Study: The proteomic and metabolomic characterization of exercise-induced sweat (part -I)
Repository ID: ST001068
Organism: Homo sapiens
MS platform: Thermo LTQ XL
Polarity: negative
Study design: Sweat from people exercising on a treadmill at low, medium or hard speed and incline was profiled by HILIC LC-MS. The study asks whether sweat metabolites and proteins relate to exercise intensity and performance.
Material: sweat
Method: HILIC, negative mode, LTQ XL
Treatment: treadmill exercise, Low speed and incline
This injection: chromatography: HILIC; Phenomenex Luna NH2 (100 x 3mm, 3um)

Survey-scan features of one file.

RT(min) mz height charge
1.20 135.030 1.1e7 -
1.20 186.819 1.0e5 -
1.21 125.002 5.5e6 -
1.21 126.999 1.9e6 -
1.21 187.042 1.7e6 1
1.24 186.807 7.8e4 -
1.27 117.020 6.2e4 -
1.28 183.041 3.8e4 -
1.29 173.013 5.7e4 -
1.30 126.005 8.5e4 -
1.31 133.015 9.3e4 -
1.35 186.814 4.6e4 -
1.37 173.013 6.6e4 -
1.38 215.033 1.8e5 -
1.38 217.030 7.8e4 -
1.38 193.979 6.7e4 -
1.38 106.923 4.1e4 -
1.39 354.986 4.1e4 -
1.39 123.950 1.1e5 -
1.39 144.970 1.0e5 -
1.40 107.995 2.4e4 -
1.41 117.020 6.6e4 -
1.41 132.031 4.2e4 -
1.41 356.984 3.8e4 -
1.41 142.973 2.9e5 -
1.41 125.947 1.1e5 -
1.41 195.977 7.4e4 -
1.42 140.976 3.3e5 -
1.42 108.920 4.3e4 -
1.42 197.973 3.6e4 -
1.42 303.979 3.2e4 -
1.42 164.012 6.7e4 -
1.42 126.981 6.4e4 -
1.44 231.032 5.6e4 -
1.45 133.015 8.5e5 -
1.45 128.036 3.0e5 -
1.47 187.042 3.4e5 -
1.47 186.046 8.8e4 -
1.47 247.041 3.7e4 -
1.47 179.057 5.9e4 -
1.47 115.004 5.6e4 -
1.47 136.034 3.6e4 -
1.48 102.957 3.2e4 -
1.51 160.062 8.0e4 -
1.60 186.810 3.4e4 -
1.62 263.082 4.5e4 -
1.63 227.104 1.5e5 -
1.66 100.961 4.2e4 -
1.67 128.959 2.2e4 -
1.68 186.803 3.3e4 -
1.73 175.025 2.6e5 -
1.88 128.960 3.2e4 -
1.90 100.961 3.9e4 -
1.94 129.056 2.6e4 -
1.96 128.961 3.3e4 -
1.97 247.041 3.3e4 -
1.98 257.069 2.7e4 -
1.99 145.015 7.3e4 -
2.01 100.961 4.7e4 -
2.02 105.020 3.2e4 -
2.06 186.811 3.3e4 -
2.06 257.070 2.7e4 -
2.09 186.799 2.8e4 -
2.13 257.070 3.0e4 -
2.16 128.959 2.5e4 -
2.17 186.809 3.4e4 -
2.20 100.961 5.1e4 -
2.22 124.008 1.1e5 -
2.24 257.069 2.3e4 -
2.27 133.015 2.2e4 -
2.27 128.960 3.2e4 -
2.27 128.036 2.4e4 -
2.32 257.071 2.8e4 -
2.35 129.056 2.2e4 -
2.39 257.069 2.9e4 -
2.39 146.046 8.1e4 -
2.42 257.070 3.1e4 -
2.44 186.813 3.2e4 -
2.46 128.960 2.9e4 -
2.51 186.816 3.0e4 -
2.52 186.801 3.6e4 -
2.55 167.021 1.1e5 -
2.55 257.069 2.3e4 -
2.60 186.807 3.3e4 -
2.63 128.960 2.7e4 -
2.71 129.056 2.4e4 -
2.71 128.960 3.8e4 -
2.76 186.805 3.8e4 -
2.76 249.038 3.7e4 -
2.78 257.070 8.2e4 -
2.78 193.054 4.9e4 -
2.78 247.042 1.1e5 -
2.79 128.960 3.6e4 -
2.79 249.038 3.1e4 -
2.83 186.812 3.9e4 -
2.84 340.106 5.6e4 -
2.90 257.079 5.6e5 -
2.90 128.036 1.6e7 1
2.90 174.041 5.2e5 -
2.91 196.023 6.9e4 -
2.91 279.061 8.6e4 -
2.91 258.082 7.7e4 -
2.92 186.817 4.1e4 -
2.92 175.044 3.5e4 -
2.92 134.049 6.8e4 -
2.96 100.961 5.4e4 -
2.98 164.012 8.3e4 -
3.01 340.108 3.7e4 -
3.01 128.960 2.5e4 -
3.02 247.041 5.8e4 -
3.03 129.056 2.5e4 -
3.05 257.070 3.6e4 -
3.08 128.960 2.5e4 -
3.11 174.041 3.4e4 -
3.14 186.819 2.6e4 -
3.19 128.960 3.2e4 -
3.21 137.036 4.7e4 -
3.24 129.038 2.7e4 -
3.25 129.057 2.2e4 -
3.27 186.792 2.5e4 -
3.32 193.054 3.6e4 -
3.33 247.041 5.1e4 -
3.34 137.036 4.2e4 -
3.35 128.960 2.7e4 -
3.35 129.057 3.2e4 -
3.37 154.058 8.2e4 -
3.44 186.797 2.6e4 -
3.46 128.960 2.6e4 -
3.60 247.041 4.0e4 -
3.61 193.054 4.8e4 -
3.62 257.070 7.3e4 -
3.63 137.010 2.3e4 -
3.63 129.056 2.2e4 -
3.65 186.801 3.1e4 -
3.74 186.832 2.7e4 -
3.74 137.036 3.5e4 -
3.76 380.842 2.8e4 -
3.76 214.920 3.6e4 -
3.80 137.010 3.0e4 -
3.81 172.986 2.3e4 -
3.82 380.844 2.9e4 -
3.84 215.068 2.5e4 -
3.86 380.845 3.8e4 -
3.86 172.987 3.4e4 -
3.90 214.919 3.5e4 -
3.90 128.960 3.9e6 1
3.90 186.796 3.0e4 -
3.90 380.841 3.7e4 -
3.92 296.883 1.2e5 -
3.92 212.921 2.6e5 -
3.92 118.931 2.4e4 -
3.93 380.846 3.4e4 -
3.96 214.919 4.3e4 -
3.97 380.845 3.6e4 -
3.98 186.795 2.7e4 -
4.01 186.812 2.9e4 -
4.02 186.792 2.7e4 -
4.03 118.931 2.8e4 -
4.05 172.986 2.8e4 -
4.12 274.056 6.5e4 -
4.14 129.056 2.7e4 -
4.18 137.035 2.4e4 -
4.21 186.813 3.8e4 -
4.25 186.819 2.6e4 -
4.32 186.794 2.4e4 -
4.36 137.036 2.3e4 -
4.40 212.922 2.6e4 -
4.54 102.957 3.7e4 -
4.54 186.811 3.8e4 -
4.57 316.948 4.7e5 -
4.57 384.936 2.2e5 -
4.58 113.989 2.9e5 -
4.58 181.977 7.1e4 -
4.58 112.974 5.9e4 -
4.58 112.997 5.2e4 -
4.61 248.961 1.0e6 1
4.62 180.973 1.7e6 -
4.62 157.012 9.1e4 -
4.62 137.010 2.7e4 -
4.64 520.911 8.1e4 -
4.64 452.923 1.7e5 -
4.66 112.986 1.3e7 -
4.66 114.990 1.1e5 -
4.70 186.808 3.6e4 -
4.72 112.997 6.8e4 -
4.72 112.973 5.7e4 -
4.73 249.965 4.8e4 -
4.83 186.823 3.4e4 -
4.86 128.036 2.8e4 -
4.89 384.935 4.4e4 -
4.92 186.802 3.6e4 -
5.04 316.950 3.0e4 -
5.05 128.960 1.1e5 -
5.08 186.821 3.0e4 -
5.12 129.056 2.9e4 -
5.13 128.036 2.0e4 -
5.16 248.962 3.2e4 -
5.16 128.036 2.5e4 -
5.17 129.056 2.4e4 -
5.25 128.036 3.3e4 -
5.31 248.960 2.1e4 -
5.35 118.051 1.5e5 -
5.35 123.062 1.1e5 -
5.35 186.823 2.9e4 -
5.37 186.815 3.3e4 -
5.37 128.036 2.8e4 -
5.45 193.054 4.3e4 -
5.45 129.057 2.3e4 -
5.46 257.070 7.3e4 -
5.51 180.973 3.7e4 -
5.52 186.802 2.5e4 -
5.60 121.030 3.5e4 -
5.60 128.036 2.1e4 -
5.63 180.974 3.1e4 -
5.63 186.812 3.4e4 -
5.65 128.036 3.6e4 -
5.74 186.821 2.9e4 -
5.75 172.023 1.3e5 -
5.77 104.036 3.2e6 1
5.77 108.043 4.0e5 -
5.78 231.060 5.5e4 -
5.79 131.047 1.3e5 -
5.80 128.036 3.8e4 -
5.82 145.063 2.4e4 -
5.84 186.805 2.9e4 -
5.90 186.801 2.5e4 -
5.90 180.973 2.3e4 -
5.91 257.070 5.3e4 -
5.96 129.056 2.4e4 -
6.00 180.974 3.0e4 -
6.03 128.036 3.1e4 -
6.04 180.974 3.2e4 -
6.06 121.030 2.6e4 -
6.08 108.043 2.0e4 -
6.10 186.800 2.7e4 -
6.12 186.810 2.8e4 -
6.15 121.030 3.3e4 -
6.15 128.036 2.9e4 -
6.18 186.822 2.9e4 -
6.19 129.056 3.2e4 -
6.22 123.062 3.5e4 -
6.23 174.041 4.4e4 -
6.27 123.062 3.2e4 -
6.29 186.802 3.2e4 -
6.32 220.094 5.7e4 -
6.32 349.185 5.4e4 -
6.32 131.083 9.3e4 -
6.33 174.089 1.1e6 1
6.33 242.078 3.7e4 -
6.39 175.072 3.7e4 -
6.43 129.056 2.2e4 -
6.46 151.057 7.1e4 -
6.46 152.060 1.8e6 -
6.46 146.046 1.5e6 1
6.46 128.036 1.5e5 -
6.46 134.050 1.2e5 -
6.47 191.020 6.1e4 -
6.48 186.793 3.1e4 -
6.49 128.960 3.3e4 -
6.53 154.063 1.0e6 1
6.54 186.814 3.1e4 -
6.55 163.074 5.4e5 -
6.56 162.070 2.6e4 -
6.58 121.030 2.9e4 -
6.58 123.061 2.6e4 -
6.60 132.031 1.1e6 1
6.61 137.041 1.6e6 -
6.61 136.038 4.2e4 -
6.65 161.057 6.8e4 -
6.65 131.047 2.4e4 -
6.66 129.056 2.4e4 -
6.73 196.923 5.1e4 -
6.74 194.928 5.6e5 -
6.75 121.030 2.8e4 -
6.81 121.030 2.9e4 -
6.83 203.068 4.0e4 -
6.83 129.057 2.5e4 -
6.84 128.036 2.9e4 -
6.84 137.041 2.3e4 -
6.84 123.062 2.5e4 -
6.87 129.056 2.1e4 -
6.91 128.960 5.0e4 -
6.91 118.051 3.5e4 -
6.96 121.030 3.5e4 -
6.97 154.063 2.5e4 -
7.05 135.030 5.4e4 -
7.05 121.030 3.4e4 -
7.05 186.814 3.2e4 -
7.05 129.056 2.4e4 -
7.06 118.052 2.9e4 -
7.12 186.815 2.6e4 -
7.13 129.056 1.9e4 -
7.21 174.109 5.1e4 -
7.22 219.110 3.5e5 -
7.22 124.020 2.6e4 -
7.22 173.105 7.8e5 -
7.22 183.113 6.6e5 -
7.22 229.119 3.1e5 -
7.23 247.031 3.3e5 -
7.25 186.797 2.8e4 -
7.26 129.057 2.6e4 -
7.26 118.051 3.4e4 -
7.30 121.030 2.3e4 -
7.33 121.030 2.3e4 -
7.38 241.094 3.8e4 -
7.40 121.030 2.9e4 -
7.41 186.797 3.8e4 -
7.44 123.062 2.5e4 -
7.44 121.030 2.5e4 -
7.44 283.105 7.5e4 -
7.45 154.063 2.2e4 -
7.47 104.036 1.5e5 -
7.47 118.051 4.7e4 -
7.49 186.805 2.4e4 -
7.53 211.084 4.1e4 -
7.55 129.056 1.8e4 -
7.58 186.802 2.4e4 -
7.63 129.056 3.3e4 -
7.63 121.030 3.1e4 -
7.64 186.804 3.1e4 -
7.72 186.800 3.0e4 -
7.72 121.030 3.0e4 -
7.77 128.960 5.1e4 -
7.82 118.052 2.1e4 -
7.84 121.030 3.4e4 -
7.88 186.806 2.4e4 -
8.00 121.030 2.7e4 -
8.03 186.812 2.5e4 -
8.10 129.056 2.2e4 -
8.15 186.801 2.5e4 -
8.16 121.030 3.1e4 -
8.17 129.056 2.8e4 -
8.18 135.030 3.8e4 -
8.19 160.977 3.0e4 -
8.20 186.812 2.8e4 -
8.21 158.979 2.0e5 1
8.23 186.805 2.2e4 -
8.25 114.989 3.8e4 -
8.32 186.809 2.5e4 -
8.33 121.030 3.0e4 -
8.38 129.056 2.0e4 -
8.46 134.036 1.7e4 -
8.46 158.979 1.9e4 -
8.47 118.051 1.9e4 -
8.48 186.805 2.2e4 -
8.50 100.961 2.1e4 -
8.57 186.795 2.2e4 -
8.57 129.056 2.6e4 -
8.59 109.041 2.0e4 -
8.65 121.030 3.0e4 -
8.68 186.814 2.1e4 -
8.72 129.056 2.2e4 -
8.80 135.030 3.5e4 -
8.81 109.041 2.0e4 -
8.83 129.056 2.1e4 -
8.86 134.036 2.1e4 -
8.88 158.979 2.4e4 -
8.91 186.792 1.7e4 -
8.94 107.025 2.0e4 -
9.00 109.041 3.0e4 -
9.00 121.030 3.5e4 -
9.02 186.793 2.2e4 -
9.04 186.823 2.9e4 -
9.09 129.056 2.2e4 -
9.10 109.041 2.1e4 -
9.12 136.052 2.1e4 -
9.15 100.961 2.1e4 -
9.18 121.030 3.5e4 -
9.28 107.045 1.8e4 -
9.29 109.041 2.8e4 -
9.29 107.026 2.1e4 -
9.31 186.805 3.1e4 -
9.37 107.025 1.7e4 -
9.38 109.041 1.9e4 -
9.42 107.026 2.3e4 -
9.44 135.030 3.7e4 -
9.53 107.045 2.2e4 -
9.54 109.041 2.7e4 -
9.57 129.056 3.0e4 -
9.62 136.052 2.1e4 -
9.69 186.809 2.3e4 -
9.70 129.056 1.8e4 -
9.71 186.813 2.1e4 -
9.71 107.045 1.7e4 -
9.72 136.052 2.6e4 -
9.73 129.056 2.5e4 -
9.75 107.025 2.3e4 -
9.77 128.053 1.9e4 -
9.77 135.030 4.0e4 -
9.81 100.962 1.9e4 -
9.83 109.041 3.3e4 -
9.85 121.030 3.5e4 -
9.87 186.818 2.2e4 -
9.88 107.025 2.1e4 -
9.91 136.052 2.8e4 -
9.94 134.036 2.2e4 -
9.96 136.052 2.5e4 -
9.97 109.041 3.4e4 -
9.97 107.045 2.2e4 -
9.98 186.809 2.4e4 -
